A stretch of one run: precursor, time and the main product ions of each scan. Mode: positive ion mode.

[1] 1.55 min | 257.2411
97.0985 73.7;
103.0755 98.2;
111.1164 61.4;
121.0973 59.6;
123.1187 73.7;
131.1042 56.1;
139.1133 100.0;
145.1207 82.5;
149.1333 70.2;
153.1254 52.6;
177.1501 59.6;
187.1699 82.5;
201.1853 64.9;
220.2156 49.1

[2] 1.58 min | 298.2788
103.0774 7.5;
121.1038 6.6;
135.1160 10.3;
187.1730 12.8;
239.2377 16.6;
240.2442 10.9;
253.2486 6.9;
257.2479 100.0;
258.2494 48.4;
259.2552 7.8;
262.8961 6.9;
262.9510 7.5;
272.9483 7.5;
275.2560 32.5

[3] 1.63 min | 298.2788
89.0164 6.4;
95.0659 7.0;
103.0750 7.6;
117.0879 7.0;
124.1354 7.9;
142.1666 6.4;
199.1699 7.6;
232.8992 8.5;
237.2308 6.7;
239.2379 23.0;
257.2487 100.0;
258.2522 31.8;
275.2564 34.5;
276.2572 12.1

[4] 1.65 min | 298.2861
98.1140 6.5;
117.0991 6.5;
125.1293 6.8;
137.1294 6.5;
201.1896 6.2;
220.2089 6.2;
237.2223 11.9;
239.2363 25.3;
250.1439 6.2;
257.2477 100.0;
258.2488 14.8;
263.2347 6.8;
275.2587 53.1;
276.2689 8.0

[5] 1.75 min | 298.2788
101.0603 7.1;
109.1021 12.3;
115.0764 7.4;
153.1204 7.4;
153.1623 6.8;
215.1912 7.1;
218.1808 7.4;
221.2238 14.2;
239.2374 21.3;
240.2373 11.1;
257.2479 100.0;
258.2480 16.4;
274.0203 7.1;
275.2574 32.1

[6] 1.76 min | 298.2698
97.1017 5.1;
109.0999 10.5;
117.0943 9.6;
123.0436 5.8;
123.1198 9.3;
145.1228 6.1;
149.1342 5.6;
177.1595 5.6;
233.2058 5.6;
239.2353 7.0;
257.2478 100.0;
258.2491 15.8;
275.2595 19.1;
276.2596 12.6

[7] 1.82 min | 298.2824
97.1044 7.8;
103.0757 5.6;
111.0766 5.9;
111.1164 5.4;
159.1460 5.2;
177.0923 5.4;
221.2243 6.7;
239.2355 7.6;
245.2221 7.6;
257.2471 100.0;
258.2511 25.6;
259.2597 7.2;
275.2563 25.8;
277.2640 7.4

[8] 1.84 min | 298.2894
109.0996 10.6;
111.0828 7.3;
123.0435 9.9;
173.1546 13.2;
219.2010 8.6;
239.2351 31.3;
257.0522 7.6;
257.2477 100.0;
258.2481 27.4;
275.2585 30.0;
276.1934 8.9;
276.2633 10.6;
277.9175 7.3;
283.1825 7.6

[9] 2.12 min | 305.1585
97.9704 5.2;
113.0624 5.7;
122.0383 7.1;
137.0609 29.2;
138.0699 6.5;
143.0380 6.3;
163.0764 5.5;
187.0236 7.6;
190.0292 7.4;
197.0014 5.5;
242.8773 5.5;
261.0300 6.0;
303.2389 5.5;
305.1571 100.0

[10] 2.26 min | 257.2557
97.1025 52.5;
101.0604 100.0;
102.0923 52.5;
117.0901 52.5;
129.0898 80.0;
138.0671 52.5;
167.9129 60.0;
181.1555 50.0;
183.0992 60.0;
194.9446 72.5;
215.2017 55.0;
237.2156 60.0;
239.2440 52.5;
255.1133 50.0

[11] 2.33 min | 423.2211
95.0485 7.4;
167.0689 8.1;
195.0445 6.7;
209.1318 9.8;
295.1914 7.0;
331.2077 7.4;
336.2249 6.0;
359.2148 6.7;
380.2447 6.7;
397.3400 7.7;
406.8964 6.7;
423.2194 100.0

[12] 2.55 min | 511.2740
131.0474 12.9;
173.0632 9.7;
181.0478 22.6;
182.0514 8.5;
199.0578 12.1;
224.9818 9.3;
239.2347 8.1;
251.1482 9.3;
263.1349 8.1;
267.1604 12.1;
315.0821 8.1;
443.0882 8.5;
495.1171 8.1;
511.2747 100.0

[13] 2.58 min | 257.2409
104.0766 55.5;
111.1180 75.0;
125.0587 80.5;
129.0679 55.5;
153.1230 55.5;
184.9736 55.5;
188.0636 61.1;
199.0914 55.5;
218.0694 69.4;
225.1458 69.4;
237.0869 77.8;
245.1350 63.9;
255.0322 66.7;
255.1212 100.0

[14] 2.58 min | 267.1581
95.0873 6.1;
117.0320 6.1;
117.0685 6.4;
120.0799 6.7;
125.9831 7.0;
182.1667 7.8;
203.0744 5.9;
224.0701 7.3;
247.0242 9.5;
249.1123 14.5;
265.1100 6.1;
265.1407 23.5;
265.2548 8.9;
267.1567 100.0

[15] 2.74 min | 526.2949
140.0481 14.7;
155.0603 15.4;
181.0484 38.2;
185.0818 26.5;
195.0666 16.2;
199.0577 16.2;
219.1099 20.6;
232.0686 15.4;
267.1584 26.5;
283.1533 14.7;
288.1244 14.7;
299.0227 16.2;
327.1451 14.7;
526.2899 100.0

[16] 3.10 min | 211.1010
103.0669 6.3;
105.0339 12.4;
105.0708 6.3;
113.0592 6.7;
124.1133 7.0;
149.0606 100.0;
150.0639 12.7;
150.1289 6.3;
170.0502 6.3;
174.0978 7.6;
175.1029 7.6;
181.1057 7.0;
183.1475 7.3;
184.1498 6.3

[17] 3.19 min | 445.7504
151.0829 8.3;
177.1172 6.2;
214.1326 6.2;
233.0785 100.0;
233.2263 6.5;
234.0824 41.7;
236.0861 12.4;
307.1882 6.2;
314.1547 6.7;
425.3449 6.7;
435.2568 8.9;
436.7872 7.0;
437.2363 8.1;
445.7442 9.4

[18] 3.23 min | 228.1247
96.9634 6.4;
105.0343 24.0;
117.0814 4.2;
148.0968 4.4;
149.0601 100.0;
150.0645 13.7;
191.1792 4.2;
211.0949 8.3

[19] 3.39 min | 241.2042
95.0850 16.7;
109.1032 15.1;
113.0614 6.5;
117.9673 6.5;
123.1181 11.7;
124.1200 6.5;
137.1309 6.5;
156.1864 6.5;
193.1886 6.5;
209.1490 6.8;
220.0940 8.9;
239.0895 12.7;
239.2306 10.8;
241.2038 100.0

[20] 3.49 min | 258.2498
103.0724 25.3;
126.0970 28.0;
132.1079 32.0;
139.0078 26.7;
149.0954 34.7;
164.0808 32.0;
164.1496 26.7;
181.1566 25.3;
191.1655 30.7;
227.1250 28.0;
234.9306 28.0;
239.2163 26.7;
258.2509 100.0

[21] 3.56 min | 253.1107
123.1208 8.6;
125.1070 12.0;
153.0230 20.3;
153.0934 9.6;
155.0167 10.0;
170.0483 38.5;
172.0461 19.3;
177.1005 14.6;
178.0190 9.0;
221.0418 9.0;
235.1397 9.6;
251.1233 9.0;
251.1587 11.6;
253.1085 100.0

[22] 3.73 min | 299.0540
109.0746 8.2;
124.9964 8.4;
158.9750 7.0;
160.9725 8.0;
176.0397 11.3;
200.9866 18.8;
202.9828 12.5;
239.2362 23.6;
257.0046 13.5;
257.2483 44.7;
258.2492 8.4;
275.2563 19.9;
297.0562 70.5;
299.0531 100.0

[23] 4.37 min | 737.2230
121.1017 7.8;
252.1605 8.0;
335.0504 7.5;
360.7140 7.5;
365.0608 20.1;
365.0988 85.1;
365.1892 9.2;
366.0655 12.4;
366.1044 26.7;
395.1112 100.0;
396.1126 27.6;
397.1136 7.8;
400.8868 7.5;
413.1259 7.5

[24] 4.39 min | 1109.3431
193.1000 6.6;
221.0713 6.6;
365.0636 17.4;
365.0984 61.6;
366.1013 12.6;
380.0858 12.6;
395.1105 100.0;
396.1170 20.1;
737.2156 59.2;
738.2209 40.6;
739.2242 9.3;
767.2286 27.6;
767.3129 8.4;
768.2293 21.6

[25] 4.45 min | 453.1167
121.0427 5.7;
139.0805 6.0;
143.1046 6.0;
166.0912 5.7;
208.1410 6.5;
211.1290 5.7;
304.1500 6.2;
332.1845 6.7;
339.1600 5.7;
437.2567 7.9;
438.0942 12.7;
451.2291 12.4;
451.2601 7.7;
453.1159 100.0

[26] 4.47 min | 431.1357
189.1067 5.6;
203.0723 5.7;
233.1191 8.7;
272.0778 6.7;
287.0545 18.1;
329.0643 7.7;
340.0609 5.4;
341.0618 8.7;
343.0489 10.3;
357.0644 5.9;
385.0544 6.2;
395.2822 5.7;
401.0874 11.9;
431.1335 100.0

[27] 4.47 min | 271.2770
147.0824 6.5;
151.0780 7.4;
165.0909 5.9;
172.0863 8.2;
181.0362 5.9;
217.1983 5.9;
222.1103 6.5;
225.2413 5.9;
240.2321 100.0;
240.2753 7.1;
241.2346 13.5;
242.2424 7.9;
254.2447 10.0;
271.2747 75.3

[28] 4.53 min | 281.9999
95.0876 7.3;
132.9593 8.6;
164.9179 9.0;
167.1537 7.3;
187.1677 7.0;
199.9817 8.0;
224.0523 10.0;
237.1819 7.3;
240.2330 100.0;
248.0542 7.6;
257.0661 14.3;
261.0749 7.6;
267.2143 7.6;
276.0879 8.0

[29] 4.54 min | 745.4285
240.2321 100.0;
241.2362 21.7;
343.2959 54.5;
344.2988 10.1

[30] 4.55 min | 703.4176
109.0990 4.3;
240.2321 100.0;
241.2359 17.0;
301.2851 84.2;
302.2871 20.8;
307.2731 6.7;
365.2746 11.3;
399.2566 4.1;
560.5181 4.0

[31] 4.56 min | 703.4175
126.0522 8.4;
183.1743 8.6;
240.2323 100.0;
241.2346 14.6;
262.2104 10.0;
299.1169 5.8;
301.2844 90.5;
302.2899 16.6;
307.2700 12.0;
343.2999 6.7;
365.2761 34.6;
381.2419 7.8;
533.4171 7.8;
533.9065 8.6

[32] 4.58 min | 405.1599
127.0390 6.7;
183.0281 10.0;
211.0253 10.8;
241.0709 31.4;
242.0746 7.8;
258.0539 5.2;
287.0576 6.6;
313.0689 8.5;
315.0525 9.1;
357.0626 8.2;
373.0889 7.9;
387.1087 6.5;
388.1129 6.4;
403.1382 100.0

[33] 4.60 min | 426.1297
109.0906 20.8;
123.1229 18.3;
132.0917 20.8;
189.1666 20.0;
249.0915 19.2;
275.1375 20.0;
383.1653 22.5;
385.1742 18.3;
395.0737 80.0;
396.0765 37.5;
410.0982 100.0;
411.1055 38.3;
412.0917 20.0;
413.0941 19.2

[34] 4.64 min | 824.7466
395.0724 8.0;
410.0969 7.3;
425.1210 100.0;
426.1235 18.4

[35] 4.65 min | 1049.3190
335.0549 14.6;
350.0758 9.7;
365.0997 100.0;
366.1021 25.5;
367.1056 7.0;
707.2086 54.2;
708.2162 18.6;
709.2192 4.2

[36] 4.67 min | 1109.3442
349.0807 8.8;
350.0706 11.5;
365.1006 100.0;
366.1050 27.5;
367.1063 11.8;
383.1040 13.7;
395.0760 30.2;
410.0937 9.2;
425.1205 47.7;
426.1237 9.5;
707.2106 55.7;
708.2053 27.1;
767.2332 42.7;
768.2418 24.4

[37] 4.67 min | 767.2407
119.0884 9.5;
141.0923 8.8;
153.0515 8.4;
335.0568 15.4;
354.8098 9.2;
365.1006 98.5;
366.1009 54.6;
395.0717 35.9;
396.0817 15.4;
425.1205 100.0;
426.1231 17.9;
427.1262 15.7;
455.1295 10.3;
767.2354 10.6

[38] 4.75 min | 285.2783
111.0807 90.0;
125.0942 66.6;
135.0421 83.4;
151.1463 70.0;
159.1396 70.0;
181.0788 70.0;
187.1722 66.6;
189.8345 100.0;
205.1798 70.0;
221.1955 70.0;
230.2217 70.0;
233.1511 66.6;
267.2434 76.6;
276.0679 83.4

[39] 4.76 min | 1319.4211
425.0840 13.2;
440.1070 24.4;
441.1124 6.9;
453.1147 17.8;
454.1203 6.3;
455.1320 100.0;
456.1346 26.8;
457.1346 6.1;
885.2629 6.2;
887.2710 50.4;
888.2756 26.6;
889.2759 8.7

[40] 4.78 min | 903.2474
119.0862 5.8;
129.0701 7.1;
169.1024 5.8;
185.1168 6.3;
277.1390 6.0;
353.6983 6.6;
438.1547 6.0;
469.0894 8.2;
471.1066 100.0;
472.1043 32.2;
473.0298 6.3;
473.1026 11.8;
475.2339 9.9;
800.1755 6.6

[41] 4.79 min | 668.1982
171.1381 14.2;
373.2301 11.8;
425.0911 14.6;
431.0832 26.0;
431.2116 13.4;
432.7736 11.4;
437.0983 15.7;
439.0924 32.3;
440.0892 24.8;
446.1013 26.4;
448.0998 16.9;
455.1265 32.7;
638.1410 24.8;
668.1935 100.0

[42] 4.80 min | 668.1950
417.1115 7.7;
431.0768 7.5;
431.1309 7.2;
437.1021 9.0;
439.0971 29.6;
439.2584 7.2;
440.0830 17.8;
446.1062 20.6;
455.1280 28.3;
456.1364 9.0;
638.6476 7.7;
645.6531 8.8;
654.1740 8.8;
668.1927 100.0

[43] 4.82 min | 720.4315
270.2785 10.8;
288.2911 100.0;
289.2931 21.6;
387.1021 8.4;
389.0817 9.8;
403.1017 52.1;
404.1055 28.7;
405.1056 10.8;
433.1484 65.2;
434.1538 16.6;
435.1550 11.8;
455.1345 12.8;
672.0391 8.4;
706.0510 11.5

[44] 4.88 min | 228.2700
100.9324 7.8;
110.9801 8.6;
114.9791 5.7;
115.9739 7.8;
148.0556 8.2;
163.9426 14.8;
186.9691 8.6;
189.1174 10.2;
200.1334 8.6;
204.9606 8.6;
211.1664 7.8;
212.2368 11.9;
228.2692 100.0

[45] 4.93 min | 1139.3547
365.0618 28.5;
366.0662 4.5;
380.0855 12.7;
395.1097 100.0;
396.1132 19.0;
767.2324 47.4;
768.2319 25.8;
769.2371 7.1

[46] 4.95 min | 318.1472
109.0998 7.8;
113.0633 7.4;
133.1036 7.8;
135.1182 7.4;
147.1202 7.4;
155.0824 8.9;
225.0620 8.1;
231.0699 8.1;
255.2514 30.6;
280.2621 41.7;
298.2721 34.3;
299.2743 14.4;
316.2852 100.0;
318.1459 48.0

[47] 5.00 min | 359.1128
103.0386 8.2;
105.0341 11.2;
125.0964 16.1;
163.0767 13.1;
171.1408 8.6;
225.0487 8.6;
237.0562 8.6;
241.0431 9.4;
259.0580 8.6;
282.0528 11.2;
299.0544 26.6;
325.2131 8.6;
344.1085 8.6;
359.1120 100.0

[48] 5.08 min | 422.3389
167.0405 10.3;
177.0403 8.0;
200.1475 7.0;
228.0337 7.0;
234.0596 8.0;
251.2079 7.0;
321.0566 8.0;
364.2456 7.0;
383.1655 14.3;
386.3582 14.0;
397.2803 7.3;
411.1423 8.3;
420.1410 11.0;
422.3405 100.0

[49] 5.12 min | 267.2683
97.0965 62.9;
159.1119 57.2;
202.1042 62.9;
211.2039 71.5;
215.1839 62.9;
217.0369 57.2;
217.0779 60.0;
229.2151 62.9;
234.0230 74.3;
243.9999 60.0;
251.0345 71.5;
263.1476 60.0;
265.1039 60.0;
265.1413 100.0

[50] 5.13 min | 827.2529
163.1117 7.4;
209.1315 7.4;
335.3004 7.8;
371.3123 9.7;
395.0753 11.0;
396.0791 7.8;
409.2678 9.4;
413.2869 9.4;
423.2046 18.8;
425.1199 100.0;
426.1249 31.7;
434.2680 8.4;
437.1928 36.6;
438.2019 8.7

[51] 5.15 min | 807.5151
126.0526 6.6;
268.2643 12.0;
290.2446 5.7;
335.3045 15.5;
393.3089 100.0;
394.3122 22.4

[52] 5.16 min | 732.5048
117.0318 7.3;
177.0562 16.5;
228.0516 7.3;
240.2164 7.3;
268.2657 7.6;
316.3197 92.7;
317.3225 30.7;
318.3003 100.0;
319.3020 38.6;
329.3331 8.9;
425.1434 7.9;
437.1980 18.0;
549.2590 7.6;
732.5105 9.2

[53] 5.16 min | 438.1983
93.0662 11.2;
95.0503 14.0;
111.1184 11.2;
116.9652 11.7;
123.1162 10.6;
135.0762 11.2;
155.1023 12.8;
168.1807 10.6;
189.1693 10.6;
199.1769 14.0;
270.9940 11.2;
300.1133 10.6;
417.7679 11.7;
438.1947 100.0

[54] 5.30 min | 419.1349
127.1529 5.9;
221.0536 5.5;
229.0477 6.9;
243.0631 6.5;
245.0354 5.2;
274.0467 8.8;
303.0527 9.4;
315.0547 7.8;
328.0583 8.2;
331.0459 8.2;
343.0400 9.6;
359.0432 6.7;
417.1879 23.7;
419.1317 100.0

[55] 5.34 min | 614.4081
130.0477 9.8;
211.2030 12.2;
252.2671 18.8;
264.2700 18.4;
282.2803 92.9;
283.1757 9.8;
283.2807 17.3;
298.1636 9.8;
300.2908 100.0;
301.2937 35.3;
454.7055 9.4;
461.2195 12.5;
599.3903 10.6;
611.2336 10.6

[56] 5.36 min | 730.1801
105.0347 15.3;
149.0577 18.2;
178.9999 16.3;
197.0132 8.0;
198.0166 8.3;
337.1036 13.7;
414.2590 11.5;
416.0632 26.8;
417.0682 11.2;
434.0746 100.0;
435.0789 22.7;
436.0744 14.4;
448.0873 13.7;
730.1751 12.8

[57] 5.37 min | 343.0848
105.0337 100.0;
149.0602 93.8;
150.0637 14.6;
151.0667 12.3;
163.0760 31.5;
195.0110 18.5;
226.9834 21.8;
267.0176 18.5;
283.0287 27.3;
285.0264 26.9;
325.2002 10.7;
341.0797 20.5;
341.3479 11.4;
343.0838 87.4

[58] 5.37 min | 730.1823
105.0347 18.2;
149.0607 51.3;
160.9933 9.1;
179.0000 12.4;
197.0106 14.9;
215.0223 10.9;
316.1309 11.3;
337.1089 16.4;
416.0658 76.7;
416.1578 10.2;
417.0781 10.9;
434.0743 100.0;
434.1420 9.1;
435.0756 16.0

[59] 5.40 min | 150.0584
105.0334 100.0;
106.0376 18.4;
116.9674 8.8;
130.0069 7.8;
130.9585 7.4

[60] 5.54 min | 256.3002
97.0632 7.0;
103.0796 11.7;
111.0786 6.2;
115.1105 6.5;
117.0924 7.8;
123.1198 6.0;
150.1359 5.7;
191.1791 5.4;
193.1166 5.4;
193.1984 5.7;
211.2069 8.8;
233.0539 6.0;
241.0740 6.0;
256.3008 100.0

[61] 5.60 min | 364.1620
119.0516 8.5;
151.0290 8.5;
262.0361 9.4;
341.1215 8.9;
362.1200 8.5;
364.1593 100.0

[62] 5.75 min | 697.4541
133.0834 15.8;
186.0892 13.5;
227.2011 100.0;
228.2070 30.5;
421.3477 13.5;
569.3215 11.6;
645.9236 10.0;
655.8757 10.0;
679.3589 10.0;
688.9460 16.2;
689.4455 12.4;
691.4194 13.1;
695.3788 12.7;
697.4496 37.8

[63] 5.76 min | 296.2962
117.0921 7.6;
117.9974 7.6;
169.0378 7.3;
183.1151 7.3;
183.9743 7.6;
221.1953 7.0;
227.0289 7.3;
250.9400 7.6;
254.9558 7.3;
257.2473 27.5;
261.2224 8.2;
275.2574 28.5;
279.2319 9.8;
296.2951 100.0

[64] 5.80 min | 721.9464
133.0852 18.1;
227.2004 100.0;
228.2012 30.4;
243.1217 10.1;
393.2007 12.0;
395.2753 14.1;
437.2354 11.2;
525.2853 13.0;
710.9537 31.5;
713.4250 12.3;
713.9338 10.9;
719.4663 61.2;
719.9673 36.2;
721.9402 65.9

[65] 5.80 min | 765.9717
111.0437 9.4;
133.0864 15.2;
227.2008 100.0;
228.2069 14.0;
243.1279 8.5;
437.2364 9.6;
645.6658 7.9;
724.9338 8.2;
755.9791 9.1;
762.3501 9.1;
763.4143 8.5;
763.4938 52.9;
763.9926 26.9;
765.9670 68.4

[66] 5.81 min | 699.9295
109.1030 7.7;
111.0463 9.4;
133.0829 14.4;
181.0626 8.4;
227.2002 100.0;
228.2049 15.7;
437.2314 10.0;
481.2513 8.4;
531.3437 10.7;
593.1766 9.4;
594.6738 8.0;
691.9230 9.0;
697.4471 43.5;
699.9269 60.9

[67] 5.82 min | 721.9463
177.1108 9.6;
207.1295 8.3;
208.0289 8.6;
213.1152 8.3;
227.2006 100.0;
228.2038 25.6;
337.1029 11.0;
680.4025 10.6;
705.4844 9.0;
711.4631 8.6;
713.4350 15.3;
719.4702 55.8;
719.9634 35.9;
721.9432 53.2

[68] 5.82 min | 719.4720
115.0828 12.4;
133.0876 11.6;
147.0798 11.2;
183.1743 12.4;
227.2003 100.0;
228.2028 25.6;
502.3182 10.4;
517.2483 11.2;
532.3374 9.6;
575.3860 12.0;
621.0197 9.6;
696.3660 11.2;
711.9333 14.4;
719.4659 85.2

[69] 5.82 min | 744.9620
133.0869 16.3;
208.1035 12.7;
227.1306 14.3;
227.2002 100.0;
243.1404 11.8;
483.7641 11.8;
573.2896 13.5;
732.9639 12.2;
733.4689 13.9;
741.4826 29.0;
741.9879 26.1;
742.4800 21.6;
743.4190 18.8;
744.9705 32.3

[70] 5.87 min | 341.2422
105.0348 47.4;
106.0389 22.5;
131.0882 7.5;
163.0750 100.0;
164.0806 7.5;
193.0751 8.7;
228.1237 8.7;
238.2208 8.3;
240.2322 9.1;
247.2092 10.3;
296.2924 8.7;
305.2360 7.5;
324.2850 9.1;
341.2417 33.6

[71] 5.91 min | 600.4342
133.0848 17.8;
151.0974 5.8;
163.0736 8.3;
177.1152 9.2;
207.9544 5.8;
227.2009 100.0;
228.2066 8.8;
339.2870 11.4;
340.2884 6.6;
365.1323 9.5;
391.2047 6.1;
583.4066 22.9;
584.4051 10.2;
600.4274 19.2

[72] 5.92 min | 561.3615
165.1085 8.2;
197.2244 7.8;
203.1287 8.2;
227.2027 9.0;
254.2135 8.2;
261.1581 8.6;
355.1544 9.3;
402.1973 9.3;
419.2281 8.6;
506.3680 9.0;
525.3739 7.8;
528.3813 7.8;
559.2805 11.2;
561.3591 100.0

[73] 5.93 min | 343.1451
105.0335 46.9;
106.0348 7.6;
163.0753 100.0;
164.0801 19.1;
173.1284 7.6;
215.2101 7.2;
233.1449 7.2;
239.2191 6.9;
289.2265 8.3;
297.2971 9.0;
299.3147 7.9;
319.2066 8.7;
341.2432 7.2;
341.3518 29.6

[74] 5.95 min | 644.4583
133.0833 18.1;
145.0860 11.5;
177.1105 8.7;
189.1097 11.5;
227.2011 100.0;
228.2032 17.8;
234.1418 8.1;
253.2143 37.7;
254.2151 10.0;
355.1545 8.4;
627.4336 56.4;
628.4332 11.8;
642.4548 10.9;
644.4542 46.7

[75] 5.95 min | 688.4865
177.1117 10.2;
189.1138 10.2;
213.1124 10.2;
227.2007 100.0;
228.2052 16.2;
481.2990 11.1;
525.2511 9.8;
546.3184 9.8;
584.4496 9.8;
653.4088 9.8;
671.4572 64.3;
672.4555 15.3;
673.4755 12.8;
688.4834 69.4

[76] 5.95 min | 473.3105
110.0563 7.2;
121.1005 6.5;
135.0790 6.5;
161.1002 6.5;
173.1310 6.5;
246.1351 6.5;
278.1529 10.6;
361.2390 8.1;
407.1649 7.8;
411.1544 7.8;
419.3179 6.5;
420.2589 6.5;
470.9285 6.5;
473.3075 100.0

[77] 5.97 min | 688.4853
101.0704 8.2;
123.1186 6.3;
133.0862 8.9;
177.1185 7.1;
227.2005 100.0;
228.2034 12.1;
388.1165 7.4;
423.2726 6.3;
433.3080 9.2;
489.2894 7.4;
671.4553 40.0;
672.4639 18.7;
673.4698 10.5;
688.4821 41.3

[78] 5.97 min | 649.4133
110.0627 4.5;
153.1279 4.7;
243.1407 5.1;
247.1720 4.9;
337.1025 5.1;
338.1049 7.5;
355.1538 12.6;
372.1276 4.7;
379.1119 6.3;
411.1910 4.7;
414.2122 4.7;
449.2330 6.3;
629.4370 4.7;
649.4161 100.0

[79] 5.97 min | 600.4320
133.0851 20.2;
157.1196 12.1;
177.1120 16.2;
215.1666 14.2;
227.1999 92.7;
228.2059 12.5;
291.1926 33.2;
292.2006 13.4;
307.8994 12.5;
333.1445 38.9;
583.3995 100.0;
584.4046 30.8;
598.4504 30.8;
600.4336 40.9

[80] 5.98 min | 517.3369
142.0956 4.3;
143.0143 6.4;
162.1029 4.3;
177.1207 6.0;
179.0408 4.3;
199.1139 4.6;
260.2500 4.4;
296.2000 4.4;
348.2184 4.3;
367.7529 4.4;
508.8379 8.0;
511.3200 6.8;
515.3495 12.8;
517.3350 100.0

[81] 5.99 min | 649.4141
125.0940 8.1;
211.1724 7.7;
213.0948 7.1;
227.1989 11.1;
277.1527 8.1;
284.0734 7.7;
355.1478 8.4;
378.1994 7.4;
383.2671 8.4;
393.2252 8.1;
449.2393 11.1;
539.6984 7.4;
612.4294 7.7;
649.4130 100.0

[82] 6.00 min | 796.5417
121.1017 5.2;
133.0854 5.2;
175.0994 9.2;
177.1224 5.4;
233.1894 13.0;
287.2319 6.1;
295.1606 5.2;
319.2034 6.3;
401.2373 5.2;
610.2317 7.0;
769.8958 5.4;
779.5093 17.3;
793.4922 6.5;
796.5410 100.0

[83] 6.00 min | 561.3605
109.1017 6.7;
161.1020 5.7;
227.1313 7.2;
271.0794 5.5;
303.2041 6.5;
361.1561 5.7;
365.1342 7.5;
403.2480 7.7;
462.2878 6.2;
501.5125 6.0;
509.7474 6.7;
517.3192 5.7;
559.3392 5.5;
561.3596 100.0

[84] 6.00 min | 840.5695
104.1090 8.6;
118.0774 10.5;
133.0887 8.6;
165.0934 8.6;
225.1876 8.6;
233.1918 10.9;
234.1906 8.6;
260.2178 9.8;
277.2195 15.0;
351.6898 10.9;
448.1371 10.5;
469.5749 9.8;
823.5473 25.6;
840.5685 100.0

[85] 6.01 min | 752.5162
130.9768 5.0;
133.0775 5.8;
211.1319 5.6;
233.1894 15.7;
243.1234 5.4;
365.1367 11.6;
386.0901 5.6;
465.7784 5.0;
479.2491 6.2;
567.3124 6.6;
735.4835 17.4;
736.4822 11.4;
746.9817 6.8;
752.5162 100.0

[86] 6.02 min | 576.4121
102.0701 5.0;
105.0348 8.3;
133.0848 6.6;
137.0689 4.8;
149.0242 7.8;
283.1590 5.8;
341.0614 5.6;
365.1319 5.0;
447.2598 5.4;
559.3830 54.5;
560.3856 21.1;
561.3961 5.0;
573.1742 5.8;
576.4084 100.0

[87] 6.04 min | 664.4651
177.1120 5.8;
365.1358 100.0;
366.1385 23.2;
647.4363 9.0;
664.4625 37.3

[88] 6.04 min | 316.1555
105.0337 27.7;
122.9751 9.0;
123.0428 12.7;
135.1137 7.1;
149.0631 6.4;
150.0630 7.9;
177.0914 100.0;
178.0938 14.6;
179.1014 6.7;
225.1069 7.1;
263.2444 12.4

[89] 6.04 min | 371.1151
105.0341 100.0;
106.0378 13.4;
163.0758 71.8;
164.0776 11.4;
231.1819 7.2;
254.0188 6.5;
268.2562 8.5;
283.2613 17.3;
284.2641 9.0;
285.0054 10.9;
310.3095 9.3;
369.2709 9.6;
369.3558 7.5;
371.1129 26.9

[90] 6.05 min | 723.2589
381.1103 100.0;
382.1119 32.0;
383.1115 10.0;
384.1137 4.3;
721.4669 11.5

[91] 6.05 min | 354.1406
105.0351 18.4;
121.9916 9.4;
137.0992 11.4;
163.0759 36.9;
165.1239 10.2;
166.9788 9.0;
178.0974 11.8;
180.0182 9.0;
211.1780 9.8;
227.1280 12.9;
293.1142 11.4;
310.3091 28.2;
312.9363 10.6;
354.1393 100.0

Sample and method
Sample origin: Homo sapiens
Mass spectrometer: maXis
Material: skin swab
Title: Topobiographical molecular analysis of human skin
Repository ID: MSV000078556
